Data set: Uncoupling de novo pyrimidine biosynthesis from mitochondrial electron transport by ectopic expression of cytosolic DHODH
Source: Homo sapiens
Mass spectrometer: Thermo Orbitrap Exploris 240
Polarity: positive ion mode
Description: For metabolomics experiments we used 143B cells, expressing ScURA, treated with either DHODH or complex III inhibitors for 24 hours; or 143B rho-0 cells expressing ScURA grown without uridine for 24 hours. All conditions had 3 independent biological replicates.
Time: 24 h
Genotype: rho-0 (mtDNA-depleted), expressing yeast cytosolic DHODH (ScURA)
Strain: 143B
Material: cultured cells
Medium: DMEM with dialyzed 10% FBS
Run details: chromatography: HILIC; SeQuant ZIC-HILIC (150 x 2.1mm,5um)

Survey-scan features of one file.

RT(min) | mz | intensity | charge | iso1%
17.64 | 253.191 | 8.2e4 | - | -
17.64 | 264.253 | 6.8e4 | - | -
17.66 | 316.285 | 1.4e5 | - | -
17.66 | 336.275 | 9.0e4 | - | -
17.66 | 259.190 | 8.8e4 | - | -
17.66 | 287.222 | 7.7e4 | - | -
17.66 | 361.343 | 6.3e4 | - | -
17.66 | 222.149 | 6.1e4 | - | -
17.67 | 269.248 | 6.4e4 | - | -
17.67 | 438.856 | 6.3e4 | - | -
17.70 | 228.196 | 4.2e5 | 1 | 15
17.70 | 388.227 | 1.7e5 | 1 | 32
17.72 | 324.217 | 2.6e5 | 1 | 20
17.72 | 278.211 | 9.5e4 | - | -
17.72 | 60.056 | 8.8e4 | - | -
17.72 | 235.181 | 8.4e4 | - | -
17.72 | 205.086 | 7.9e4 | - | -
17.73 | 225.196 | 2.5e5 | - | -
17.73 | 232.181 | 1.3e5 | - | -
17.73 | 236.201 | 9.3e4 | - | -
17.73 | 298.274 | 7.5e4 | - | -
17.73 | 244.227 | 7.3e4 | - | -
17.73 | 98.071 | 6.8e4 | - | -
17.75 | 279.159 | 8.2e5 | 1 | 20
17.75 | 275.176 | 3.0e5 | 1 | 21
17.75 | 149.023 | 2.2e5 | - | -
17.75 | 223.181 | 2.1e5 | - | -
17.75 | 238.180 | 1.4e5 | - | -
17.75 | 181.134 | 1.2e5 | - | -
17.75 | 209.154 | 1.2e5 | - | -
17.75 | 462.845 | 1.1e5 | - | -
17.77 | 111.092 | 1.6e5 | - | -
17.77 | 258.243 | 1.1e5 | - | -
17.77 | 245.201 | 7.1e4 | - | -
17.78 | 172.133 | 6.9e4 | - | -
17.81 | 254.248 | 7.8e4 | - | -
17.83 | 231.186 | 1.3e5 | - | -
17.84 | 272.259 | 2.5e5 | 1 | 16
17.84 | 371.316 | 1.3e5 | 1 | 25
17.84 | 182.118 | 8.5e4 | - | -
17.84 | 158.986 | 6.5e4 | - | -
17.86 | 220.170 | 8.4e4 | - | -
17.87 | 194.085 | 1.0e6 | - | -
17.89 | 220.935 | 1.1e6 | - | -
17.89 | 247.181 | 9.2e4 | - | -
17.91 | 264.899 | 2.7e5 | - | -
17.92 | 391.285 | 9.7e4 | 1 | 26
17.94 | 464.374 | 6.8e4 | - | -
17.98 | 147.169 | 8.7e4 | - | -
18.00 | 280.873 | 7.5e4 | - | -
18.00 | 431.385 | 6.8e4 | - | -
18.02 | 708.512 | 1.2e5 | 1 | 54
18.05 | 419.316 | 1.2e5 | - | -
18.06 | 383.400 | 1.3e5 | 1 | 24
18.06 | 663.454 | 9.9e4 | - | -
18.08 | 338.342 | 6.0e5 | 1 | 25
18.08 | 680.481 | 1.8e5 | 1 | 49
18.08 | 432.023 | 8.5e4 | - | -
18.08 | 340.894 | 8.1e4 | - | -
18.08 | 454.005 | 6.2e4 | - | -
18.09 | 104.071 | 9.3e5 | - | -
18.09 | 310.192 | 1.7e5 | - | -
18.09 | 158.165 | 1.0e5 | - | -
18.11 | 146.165 | 1.1e6 | - | -
18.13 | 85.076 | 1.7e5 | - | -
18.13 | 98.071 | 1.5e5 | - | -
18.13 | 103.087 | 7.9e4 | - | -
18.16 | 286.881 | 9.9e4 | - | -
18.19 | 362.876 | 6.1e4 | - | -
18.24 | 72.081 | 2.6e5 | - | -
18.28 | 202.922 | 8.3e4 | - | -
18.32 | 88.076 | 2.8e5 | - | -
18.33 | 104.071 | 9.2e5 | - | -
18.39 | 113.107 | 3.3e5 | - | -
18.44 | 85.076 | 2.8e5 | - | -
18.44 | 103.087 | 1.8e5 | - | -
18.44 | 98.071 | 1.6e5 | - | -
18.44 | 112.087 | 1.1e5 | - | -
18.54 | 104.071 | 8.6e5 | - | -
18.54 | 115.123 | 4.2e5 | - | -
18.57 | 128.954 | 5.7e5 | - | -
18.68 | 128.954 | 5.4e5 | - | -
18.70 | 85.076 | 1.8e5 | - | -
18.70 | 103.087 | 1.1e5 | - | -
18.70 | 98.071 | 7.6e4 | - | -
18.74 | 194.085 | 5.9e5 | - | -
18.76 | 186.912 | 7.9e4 | - | -
18.82 | 250.892 | 6.9e4 | - | -
18.90 | 194.085 | 4.9e5 | - | -
18.94 | 315.301 | 3.2e5 | - | -
18.95 | 234.918 | 2.3e5 | - | -
18.97 | 184.181 | 1.6e5 | - | -
18.98 | 104.071 | 7.5e5 | - | -
19.00 | 85.076 | 2.2e5 | - | -
19.00 | 103.087 | 1.3e5 | - | -
19.00 | 274.910 | 1.3e5 | - | -
19.02 | 316.304 | 6.8e4 | - | -
19.06 | 85.076 | 2.4e5 | - | -
19.06 | 103.087 | 1.8e5 | - | -
19.06 | 98.071 | 1.8e5 | - | -
